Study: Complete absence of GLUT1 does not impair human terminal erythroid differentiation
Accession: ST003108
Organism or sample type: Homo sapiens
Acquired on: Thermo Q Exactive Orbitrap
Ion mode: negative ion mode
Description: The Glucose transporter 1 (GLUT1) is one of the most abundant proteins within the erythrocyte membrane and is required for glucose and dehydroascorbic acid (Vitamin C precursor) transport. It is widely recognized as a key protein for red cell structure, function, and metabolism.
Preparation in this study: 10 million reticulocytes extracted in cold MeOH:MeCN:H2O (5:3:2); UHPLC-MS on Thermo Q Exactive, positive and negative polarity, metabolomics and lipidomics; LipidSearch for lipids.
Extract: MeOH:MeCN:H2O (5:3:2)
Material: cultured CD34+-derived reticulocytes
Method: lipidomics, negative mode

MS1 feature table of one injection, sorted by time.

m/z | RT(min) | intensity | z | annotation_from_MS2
338.989 | 0.20 | 1.4e6 | - |
191.019 | 0.22 | 4.5e7 | - |
306.077 | 0.22 | 2.9e7 | - |
302.052 | 0.22 | 1.1e7 | - |
320.062 | 0.22 | 1.0e7 | - |
346.056 | 0.22 | 3.4e6 | - |
146.045 | 0.22 | 3.2e6 | - |
342.044 | 0.22 | 2.9e6 | - | C11H13NNaO10-
264.952 | 0.22 | 2.8e6 | - |
426.022 | 0.22 | 2.5e6 | - |
286.934 | 0.22 | 2.2e6 | - |
259.022 | 0.22 | 2.2e6 | - |
161.045 | 0.22 | 1.2e6 | - |
166.974 | 0.22 | 8.7e5 | - |
360.971 | 0.22 | 6.1e5 | - |
237.091 | 0.24 | 1.6e8 | - |
297.047 | 0.24 | 3.2e7 | - |
215.032 | 0.24 | 2.8e7 | - |
217.029 | 0.24 | 9.4e6 | - |
311.024 | 0.24 | 3.7e6 | - |
234.869 | 0.24 | 1.7e6 | - |
313.021 | 0.24 | 1.4e6 | - |
203.020 | 0.24 | 1.4e6 | - |
294.825 | 0.24 | 1.3e6 | - |
236.866 | 0.24 | 1.1e6 | - |
435.012 | 0.24 | 8.5e5 | - |
338.937 | 0.26 | 5.1e6 | - |
314.893 | 0.26 | 5.0e6 | - |
292.846 | 0.26 | 4.7e6 | - |
316.890 | 0.26 | 4.6e6 | - |
256.934 | 0.26 | 4.5e6 | - |
290.849 | 0.26 | 3.7e6 | - |
340.934 | 0.26 | 3.3e6 | - |
258.931 | 0.26 | 2.6e6 | - |
354.911 | 0.26 | 2.6e6 | - |
232.889 | 0.26 | 2.6e6 | - |
234.887 | 0.26 | 2.5e6 | - |
332.864 | 0.26 | 2.4e6 | - |
330.867 | 0.26 | 2.3e6 | - |
420.941 | 0.26 | 2.1e6 | - |
396.896 | 0.26 | 1.7e6 | - |
318.887 | 0.26 | 1.6e6 | - |
414.867 | 0.26 | 1.4e6 | - |
422.938 | 0.26 | 1.4e6 | - |
398.893 | 0.26 | 1.4e6 | - |
272.908 | 0.26 | 1.2e6 | - |
174.930 | 0.26 | 1.2e6 | - |
496.870 | 0.26 | 1.2e6 | - |
412.870 | 0.26 | 1.1e6 | - |
181.071 | 0.26 | 1.1e6 | - |
494.873 | 0.26 | 1.0e6 | - |
554.829 | 0.26 | 9.7e5 | - |
459.057 | 0.26 | 9.6e5 | - |
334.861 | 0.26 | 9.3e5 | - |
250.861 | 0.26 | 9.0e5 | - |
239.078 | 0.26 | 8.6e5 | - |
176.927 | 0.26 | 8.5e5 | - |
248.864 | 0.26 | 8.3e5 | - |
480.896 | 0.26 | 8.0e5 | - |
145.998 | 0.26 | 7.1e5 | - |
316.872 | 0.26 | 7.0e5 | - |
250.843 | 0.26 | 6.7e5 | - |
205.017 | 0.26 | 5.2e5 | - |
334.843 | 0.26 | 4.6e5 | - |
392.802 | 0.26 | 4.2e5 | - |
200.054 | 0.26 | 4.2e5 | - |
379.050 | 0.26 | 4.0e5 | - |
252.840 | 0.26 | 4.0e5 | - |
450.986 | 0.26 | 3.9e5 | - |
132.945 | 0.26 | 3.0e5 | - |
319.095 | 0.28 | 1.4e7 | 1 |
280.979 | 0.28 | 6.8e6 | 1 |
362.982 | 0.28 | 6.6e6 | 1 |
245.093 | 0.28 | 4.5e6 | - |
282.958 | 0.28 | 3.3e6 | - |
444.985 | 0.28 | 3.1e6 | - |
198.975 | 0.28 | 2.7e6 | - |
178.972 | 0.28 | 2.0e6 | - |
483.101 | 0.28 | 1.9e6 | - |
258.913 | 0.28 | 1.9e6 | - |
356.908 | 0.28 | 1.7e6 | - |
436.914 | 0.28 | 1.4e6 | - |
565.104 | 0.28 | 1.2e6 | - |
518.918 | 0.28 | 1.2e6 | - |
170.043 | 0.28 | 1.2e6 | - |
274.887 | 0.28 | 1.1e6 | - |
200.954 | 0.28 | 1.0e6 | - |
520.915 | 0.28 | 1.0e6 | - |
446.982 | 0.28 | 9.9e5 | - |
200.972 | 0.28 | 8.6e5 | - |
356.891 | 0.28 | 8.0e5 | - |
602.919 | 0.28 | 7.6e5 | - |
227.065 | 0.28 | 7.5e5 | - |
452.888 | 0.28 | 6.5e5 | - |
584.947 | 0.28 | 6.2e5 | - |
475.030 | 0.28 | 6.1e5 | - |
594.848 | 0.28 | 6.0e5 | - |
156.027 | 0.28 | 5.8e5 | - |
557.033 | 0.28 | 5.6e5 | - |
541.060 | 0.28 | 5.5e5 | - |
422.920 | 0.28 | 5.1e5 | - |
674.854 | 0.28 | 4.9e5 | - |
454.885 | 0.28 | 4.9e5 | - |
684.923 | 0.28 | 4.8e5 | - |
676.852 | 0.28 | 4.7e5 | - |
370.885 | 0.28 | 4.7e5 | - |
358.888 | 0.28 | 3.7e5 | - |
658.880 | 0.28 | 3.4e5 | - |
214.949 | 0.28 | 3.1e5 | - |
586.945 | 0.28 | 3.0e5 | - |
742.880 | 0.28 | 2.8e5 | - |
504.922 | 0.28 | 2.6e5 | - |
141.016 | 0.30 | 5.0e7 | 1 |
305.023 | 0.30 | 2.0e7 | 1 |
387.026 | 0.30 | 1.8e7 | 1 |
223.020 | 0.30 | 1.1e7 | 1 |
469.029 | 0.30 | 8.4e6 | - |
403.000 | 0.30 | 7.0e6 | 1 |
485.003 | 0.30 | 5.0e6 | 1 |
551.033 | 0.30 | 4.7e6 | - |
320.997 | 0.30 | 4.7e6 | 1 |
567.006 | 0.30 | 3.6e6 | 1 |
378.956 | 0.30 | 3.3e6 | - |
353.049 | 0.30 | 2.8e6 | - |
460.959 | 0.30 | 2.7e6 | 1 |
542.962 | 0.30 | 2.4e6 | - |
649.010 | 0.30 | 2.2e6 | 1 |
401.098 | 0.30 | 2.2e6 | - |
500.977 | 0.30 | 2.1e6 | 1 |
418.974 | 0.30 | 2.0e6 | - |
298.932 | 0.30 | 2.0e6 | - |
296.953 | 0.30 | 1.9e6 | - |
526.988 | 0.30 | 1.8e6 | 1 |
582.980 | 0.30 | 1.8e6 | 1 |
624.965 | 0.30 | 1.7e6 | - |
364.961 | 0.30 | 1.6e6 | - |
335.069 | 0.30 | 1.5e6 | - |
640.939 | 0.30 | 1.5e6 | - |
558.936 | 0.30 | 1.4e6 | - |
476.933 | 0.30 | 1.3e6 | - |
664.984 | 0.30 | 1.3e6 | - |
380.935 | 0.30 | 1.3e6 | - |
380.953 | 0.30 | 1.2e6 | - |
394.930 | 0.30 | 1.1e6 | - |
731.012 | 0.30 | 1.0e6 | - |
499.075 | 0.30 | 1.0e6 | - |
238.994 | 0.30 | 1.0e6 | - |
706.968 | 0.30 | 1.0e6 | - |
722.942 | 0.30 | 1.0e6 | - |
600.921 | 0.30 | 9.9e5 | - |
608.991 | 0.30 | 9.9e5 | - |
534.892 | 0.30 | 9.0e5 | - |
616.895 | 0.30 | 8.6e5 | - |
544.960 | 0.30 | 8.5e5 | - |
298.950 | 0.30 | 8.4e5 | - |
581.078 | 0.30 | 8.0e5 | - |
804.946 | 0.30 | 7.2e5 | - |
462.938 | 0.30 | 7.2e5 | - |
446.964 | 0.30 | 7.1e5 | - |
336.971 | 0.30 | 7.1e5 | - |
746.987 | 0.30 | 7.0e5 | - |
598.955 | 0.30 | 6.7e5 | - |
682.924 | 0.30 | 6.7e5 | - |
560.933 | 0.30 | 6.7e5 | - |
700.897 | 0.30 | 6.3e5 | - |
536.889 | 0.30 | 6.1e5 | - |
618.893 | 0.30 | 6.1e5 | - |
574.910 | 0.30 | 6.0e5 | - |
478.930 | 0.30 | 5.7e5 | - |
642.939 | 0.30 | 5.7e5 | - |
738.917 | 0.30 | 5.6e5 | - |
417.071 | 0.30 | 5.6e5 | - |
626.965 | 0.30 | 5.6e5 | - |
656.914 | 0.30 | 5.5e5 | - |
690.994 | 0.30 | 5.5e5 | - |
396.909 | 0.30 | 5.3e5 | - |
780.901 | 0.30 | 5.2e5 | - |
788.969 | 0.30 | 5.1e5 | - |
396.927 | 0.30 | 5.0e5 | - |
438.894 | 0.30 | 4.9e5 | - |
544.941 | 0.30 | 4.8e5 | - |
314.906 | 0.30 | 4.6e5 | - |
820.920 | 0.30 | 4.5e5 | - |
478.912 | 0.30 | 4.4e5 | - |
782.899 | 0.30 | 4.4e5 | - |
680.958 | 0.30 | 4.3e5 | - |
520.896 | 0.30 | 4.2e5 | - |
724.942 | 0.30 | 4.1e5 | - |
708.968 | 0.30 | 4.0e5 | - |
516.951 | 0.30 | 4.0e5 | - |
639.037 | 0.30 | 3.9e5 | - |
796.875 | 0.30 | 3.8e5 | - |
312.927 | 0.30 | 3.7e5 | - |
576.908 | 0.30 | 3.6e5 | - |
597.052 | 0.30 | 3.5e5 | - |
634.867 | 0.30 | 2.9e5 | - |
798.873 | 0.30 | 2.7e5 | - |
722.860 | 0.30 | 2.5e5 | - |
698.815 | 0.30 | 2.4e5 | - |
624.881 | 0.30 | 2.3e5 | - |
658.913 | 0.30 | 2.2e5 | - |
390.919 | 0.30 | 2.0e5 | - |
302.908 | 0.30 | 1.8e5 | - |
515.049 | 0.30 | 1.8e5 | - |
156.990 | 0.32 | 2.9e6 | - |
664.900 | 0.32 | 2.7e5 | - |
263.013 | 0.32 | 2.5e5 | - |
442.993 | 0.32 | 2.2e5 | - |
158.988 | 0.32 | 2.2e5 | - |
527.971 | 0.32 | 1.9e5 | - |
345.016 | 0.35 | 3.5e5 | - |
313.120 | 0.35 | 1.8e5 | - |
141.022 | 0.37 | 1.7e5 | - |
505.988 | 0.38 | 2.4e5 | - |
235.076 | 0.40 | 2.5e5 | 1 |
158.974 | 0.41 | 4.5e5 | - |
253.086 | 0.41 | 2.1e5 | - |
242.176 | 0.41 | 2.0e5 | - |
251.071 | 0.41 | 1.8e5 | - |
144.044 | 0.43 | 5.1e5 | 1 |
165.040 | 0.47 | 3.3e5 | - |
149.008 | 0.47 | 1.8e5 | - |
221.118 | 0.48 | 2.2e6 | 1 |
269.176 | 0.50 | 3.1e5 | 1 | C15H25O4-
162.055 | 0.57 | 1.9e5 | - |
309.171 | 0.63 | 2.9e5 | 1 |
143.107 | 0.70 | 1.3e6 | 1 |
309.171 | 0.80 | 1.4e6 | 1 | C17H25O5-
231.175 | 0.82 | 2.0e5 | 1 |
192.066 | 0.87 | 2.5e5 | 1 |
339.181 | 0.96 | 4.8e5 | 1 | C18H27O6-
309.171 | 0.98 | 2.9e5 | 1 |
293.176 | 1.00 | 3.1e7 | 1 |
236.105 | 1.00 | 1.1e7 | 1 |
221.154 | 1.00 | 7.1e6 | 1 |
220.146 | 1.00 | 1.4e6 | - |
134.893 | 1.00 | 8.2e5 | - |
391.153 | 1.00 | 4.1e5 | 1 |
393.101 | 1.00 | 2.3e5 | 1 |
375.179 | 1.01 | 1.9e6 | 1 |
329.152 | 1.01 | 3.8e5 | 1 |
351.134 | 1.01 | 3.3e5 | 1 |
277.181 | 1.01 | 2.9e5 | 1 |
192.115 | 1.01 | 2.3e5 | 1 |
136.890 | 1.03 | 3.0e5 | - |
319.094 | 1.05 | 2.7e5 | - |
306.076 | 1.05 | 2.0e5 | 1 |
237.091 | 1.06 | 4.2e6 | 1 |
180.859 | 1.06 | 2.4e5 | - |
195.138 | 1.09 | 1.8e5 | 1 |
318.980 | 1.14 | 2.9e5 | 1 |
407.280 | 1.15 | 2.6e5 | 1 |
673.187 | 1.18 | 1.1e6 | 1 |
157.122 | 1.19 | 2.5e6 | 1 |
263.165 | 1.22 | 2.5e5 | 1 |
247.170 | 1.30 | 3.3e5 | 1 |
249.149 | 1.31 | 1.4e6 | 1 | C15H21O3-
223.134 | 1.32 | 3.8e6 | 1 | C13H19O3-
195.138 | 1.32 | 3.1e5 | 1 |
193.086 | 1.34 | 2.1e5 | 1 |
247.170 | 1.38 | 3.0e5 | 1 |
223.028 | 1.41 | 7.9e6 | 1 |
239.059 | 1.41 | 3.4e6 | 1 |
224.027 | 1.41 | 1.0e6 | 1 |
240.058 | 1.41 | 4.1e5 | 1 |
203.022 | 1.41 | 2.1e5 | - |
368.976 | 1.43 | 5.6e5 | 1 |
412.966 | 1.43 | 2.0e5 | - |
349.202 | 1.44 | 2.5e5 | 1 |
471.260 | 1.45 | 3.3e5 | 1 |
474.234 | 1.45 | 1.8e5 | 1 |
265.181 | 1.48 | 9.5e5 | - |
247.170 | 1.49 | 2.0e6 | 1 |
275.165 | 1.49 | 1.5e6 | 1 |
278.196 | 1.49 | 2.1e5 | - |
277.180 | 1.51 | 4.8e8 | 1 |
359.184 | 1.51 | 3.1e6 | 1 |
577.351 | 1.51 | 2.2e6 | - |
213.572 | 1.51 | 1.8e6 | - |
231.175 | 1.51 | 1.8e6 | 1 |
205.159 | 1.51 | 1.6e6 | 1 |
299.162 | 1.51 | 1.5e6 | 1 |
315.136 | 1.51 | 1.1e6 | 1 |
158.974 | 1.51 | 7.8e5 | - |
277.662 | 1.51 | 7.8e5 | - |
146.965 | 1.51 | 7.7e5 | - |
233.191 | 1.51 | 6.5e5 | - |
276.696 | 1.51 | 5.7e5 | - |
362.158 | 1.51 | 5.1e5 | - |
454.140 | 1.51 | 4.7e5 | 1 |
419.192 | 1.51 | 4.3e5 | 1 |
453.143 | 1.51 | 3.9e5 | - |
375.158 | 1.51 | 3.7e5 | - |
291.160 | 1.51 | 3.4e5 | - |
211.556 | 1.51 | 3.4e5 | - |
435.169 | 1.51 | 3.0e5 | - |
309.171 | 1.51 | 2.5e5 | 1 |
377.106 | 1.51 | 2.3e5 | - |
381.165 | 1.51 | 2.2e5 | - |
397.140 | 1.51 | 2.0e5 | - |
378.133 | 1.51 | 1.9e5 | - |
293.176 | 1.53 | 1.7e6 | 1 | C17H25O4-
201.025 | 1.54 | 1.3e6 | - |
236.971 | 1.54 | 4.2e5 | - |
141.016 | 1.55 | 7.4e5 | - |
249.149 | 1.59 | 3.3e5 | 1 | C15H21O3-
171.138 | 1.59 | 1.0e6 | 1 |
263.165 | 1.68 | 3.6e5 | 1 |
339.120 | 1.69 | 5.9e5 | 1 |
351.120 | 1.70 | 7.5e5 | 1 |
525.249 | 1.70 | 3.5e5 | 1 |
467.265 | 1.70 | 1.9e5 | - |
395.243 | 1.71 | 5.9e7 | 1 |
458.239 | 1.71 | 4.7e6 | 1 |
431.220 | 1.71 | 2.2e6 | 1 |
235.973 | 1.71 | 1.6e6 | - |
479.276 | 1.71 | 5.3e5 | 1 |
477.248 | 1.71 | 5.0e5 | 1 |
391.286 | 1.71 | 2.3e5 | 1 |
393.228 | 1.72 | 1.4e6 | 1 | C22H33O6-
351.218 | 1.75 | 2.4e5 | 1 |
271.228 | 1.76 | 5.8e5 | 1 |
194.082 | 1.77 | 7.7e5 | 1 |
535.307 | 1.82 | 1.8e5 | 1 |
265.148 | 1.84 | 2.9e6 | 1 |
297.153 | 1.87 | 1.8e6 | 1 |
185.154 | 1.88 | 4.7e5 | 1 |
295.228 | 1.92 | 2.0e5 | 1 |
537.323 | 1.92 | 2.3e5 | 1 |
313.079 | 1.94 | 6.2e5 | - |
297.047 | 1.94 | 3.6e5 | - |
309.174 | 1.96 | 5.5e5 | 1 |
422.328 | 1.97 | 8.9e5 | 1 |
233.154 | 1.98 | 1.1e6 | 1 |
269.212 | 2.00 | 5.7e5 | 1 |
353.200 | 2.01 | 3.9e5 | 1 |
311.169 | 2.02 | 5.3e6 | 1 |
397.226 | 2.02 | 2.4e5 | 1 |
544.268 | 2.03 | 2.4e5 | 1 |
376.226 | 2.03 | 4.9e5 | 1 |
271.228 | 2.04 | 5.3e5 | 1 |
619.289 | 2.06 | 1.8e5 | 1 |
429.333 | 2.07 | 2.1e5 | 1 |
507.273 | 2.09 | 2.1e5 | 1 |
199.170 | 2.09 | 4.4e6 | 1 |
293.179 | 2.12 | 1.4e6 | 1 |
271.228 | 2.14 | 8.1e5 | 1 | C16H31O3-
325.184 | 2.15 | 6.5e6 | 1 |
243.899 | 2.15 | 7.2e5 | - |
245.895 | 2.15 | 2.9e5 | - |
244.897 | 2.15 | 2.7e5 | - |
250.145 | 2.15 | 4.1e5 | 1 |
299.259 | 2.16 | 8.6e5 | 1 |
339.181 | 2.16 | 3.6e5 | 1 |
539.338 | 2.17 | 5.2e5 | 1 |
557.349 | 2.17 | 3.9e5 | 1 | C33H49O7-
263.165 | 2.17 | 2.5e5 | 1 |
666.060 | 2.18 | 1.9e6 | 1 |
669.401 | 2.20 | 4.9e5 | 1 |
279.233 | 2.20 | 3.3e5 | 1 |
378.241 | 2.21 | 3.5e6 | 1 |
297.244 | 2.21 | 1.3e6 | 1 |
602.347 | 2.21 | 3.4e5 | 1 |
337.206 | 2.21 | 3.0e5 | 1 |
165.040 | 2.23 | 6.7e5 | 1 |
149.008 | 2.23 | 4.4e5 | - |
557.289 | 2.23 | 3.0e5 | 1 |
450.359 | 2.23 | 1.9e5 | 1 |
539.338 | 2.24 | 8.3e5 | 1 |
638.331 | 2.24 | 2.2e5 | 1 |
500.278 | 2.25 | 2.9e6 | 1 |
381.232 | 2.25 | 1.9e5 | 1 |
339.200 | 2.26 | 3.6e6 | 1 |
578.346 | 2.27 | 1.2e6 | 1 |
524.278 | 2.27 | 3.0e5 | 1 |
213.185 | 2.27 | 8.5e5 | 1 |
509.288 | 2.27 | 2.8e5 | 1 |
158.974 | 2.29 | 8.2e5 | - |
597.344 | 2.29 | 3.0e5 | 1 |
528.273 | 2.30 | 2.2e5 | 1 |
313.239 | 2.30 | 2.0e5 | 1 |
476.278 | 2.30 | 1.9e5 | 1 |
526.294 | 2.31 | 5.4e5 | 1 | LPE 22:5, C27H46NO7P [M-H]-
205.159 | 2.32 | 6.8e6 | 1 |
599.359 | 2.32 | 6.1e6 | 1 |
662.355 | 2.32 | 2.6e6 | 1 |
158.974 | 2.32 | 9.8e5 | - |
683.392 | 2.32 | 5.7e5 | 1 |
380.257 | 2.32 | 4.4e5 | 1 |
635.336 | 2.32 | 3.7e5 | 1 |
759.342 | 2.32 | 2.4e5 | 1 |
347.259 | 2.32 | 1.7e5 | 1 |
755.438 | 2.35 | 2.6e5 | 1 |
321.211 | 2.35 | 2.3e5 | 1 |
464.278 | 2.36 | 6.2e5 | 1 | LPE 17:1, C22H44NO7P [M-H]-
604.362 | 2.36 | 2.2e5 | 1 |
554.346 | 2.37 | 1.2e7 | 1 |
480.309 | 2.37 | 1.1e6 | 1 |
281.249 | 2.37 | 5.1e5 | 1 |
684.410 | 2.37 | 2.8e5 | - |
